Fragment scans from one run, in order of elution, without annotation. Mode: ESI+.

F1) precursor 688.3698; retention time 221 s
[
688.3666/100
392.2893/82
393.2931/64
391.2895/44
149.0227/39
431.2299/37
671.3342/35
279.1606/35
671.3521/27
671.3645/26
551.2822/24
671.5251/21
150.0250/20
671.4890/19
671.4379/17
653.5156/17
281.1642/15
280.1577/15
503.3161/15
415.2249/14
549.2727/13
391.2743/11
285.1735/10
227.1273/10
395.2144/9
483.1878/9
653.4694/9
309.2320/8
113.1362/8
410.3195/8
483.3517/8
262.1440/7
297.2422/7
551.3047/7
133.0848/7
411.2148/6
]

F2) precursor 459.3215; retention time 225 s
[
69.0466/100
301.1422/94
399.3090/27
59.0641/22
88.1116/19
442.3407/15
403.2129/14
149.0239/13
442.3564/11
424.3847/11
442.3820/6
410.3780/6
398.3013/6
350.3317/6
89.1145/5
442.2792/5
442.4009/5
441.3693/5
410.3451/5
72.0481/5
336.2928/4
]

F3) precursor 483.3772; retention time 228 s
[
483.3745/100
474.8638/34
475.3628/9
133.0846/8
466.3523/6
340.2109/6
89.0600/6
177.1104/5
221.1354/4
415.2647/3
341.3349/3
451.3693/3
199.1223/2
340.7036/2
466.3899/2
448.3732/2
397.2481/2
423.2664/2
270.2775/1
265.1615/1
]

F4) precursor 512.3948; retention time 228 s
[
327.2020/100
421.3683/77
495.3728/53
177.0906/37
449.3568/35
495.3957/27
477.3516/25
133.0849/22
379.3636/22
445.3648/20
431.3660/20
477.4255/20
407.3588/19
459.3727/17
467.3640/17
477.3947/17
417.3475/15
323.3292/13
495.4576/12
89.0622/11
389.3282/11
459.4199/11
423.3862/10
389.3529/10
221.1381/10
379.3498/10
463.3727/9
285.2470/9
335.3316/8
391.3430/8
494.4457/8
361.3328/8
88.1124/8
477.4474/7
177.1135/6
510.7684/6
]

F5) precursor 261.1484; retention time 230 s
[
98.9748/100
99.9776/24
201.0618/23
140.0004/22
141.0040/21
159.0304/20
160.0355/17
159.9998/16
158.9941/14
226.1809/11
244.1172/9
220.0866/8
201.0342/6
244.1539/6
159.9619/5
100.9761/4
54.9874/4
59.0555/4
]

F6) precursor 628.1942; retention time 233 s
[
371.1009/100
355.0692/91
628.1946/76
445.1208/29
223.0614/26
266.9992/22
281.0510/19
453.3568/18
429.0920/17
341.0178/16
593.1526/9
207.0323/8
355.2070/8
297.0844/8
611.1734/6
383.2486/4
611.4703/4
]

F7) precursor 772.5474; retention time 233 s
[
772.5521/100
754.5397/74
184.0718/19
755.5714/4
413.2662/4
]

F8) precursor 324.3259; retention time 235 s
[
324.3258/100
279.1646/10
149.0217/9
205.0808/5
86.0978/3
241.1461/2
223.1073/2
307.2503/2
101.0614/1
307.2709/1
282.1928/1
307.2301/1
282.1750/1
201.0400/1
88.1128/1
197.0892/1
181.0601/1
145.0991/1
]

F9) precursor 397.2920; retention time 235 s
[
397.2929/100
285.1712/22
338.3482/14
59.0622/14
173.0429/11
155.0328/8
379.3712/5
119.0283/4
67.0542/3
379.3320/3
365.2982/2
60.0609/2
352.3578/2
149.0229/2
145.0995/2
71.0656/1
]

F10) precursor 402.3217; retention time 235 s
[
385.3317/100
301.1401/60
367.3092/39
385.1977/32
335.2905/31
385.2888/25
384.3294/25
335.3105/24
174.9742/23
367.3213/22
349.3175/16
111.0434/16
319.2026/15
247.1321/15
129.0534/15
275.2628/14
179.1030/13
95.0885/13
283.2547/11
353.3114/10
102.1325/9
165.1236/8
361.3080/8
353.2936/8
81.0725/8
113.0656/5
101.0585/4
]

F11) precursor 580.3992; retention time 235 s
[
301.1422/100
302.1433/95
563.3776/73
119.0853/28
184.0729/26
562.4983/16
562.4738/16
443.2958/12
413.2747/5
425.2869/4
]

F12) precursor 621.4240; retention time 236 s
[
621.4217/100
343.2177/8
561.3529/7
59.0634/4
279.1637/3
413.2774/2
586.3375/2
341.1643/1
338.2299/1
280.1669/1
231.0975/1
]

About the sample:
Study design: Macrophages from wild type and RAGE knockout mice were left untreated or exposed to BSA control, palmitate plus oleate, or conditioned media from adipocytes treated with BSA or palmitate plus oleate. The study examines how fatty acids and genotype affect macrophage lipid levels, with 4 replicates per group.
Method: QTOF positive mode
Run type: pooled QC
Title: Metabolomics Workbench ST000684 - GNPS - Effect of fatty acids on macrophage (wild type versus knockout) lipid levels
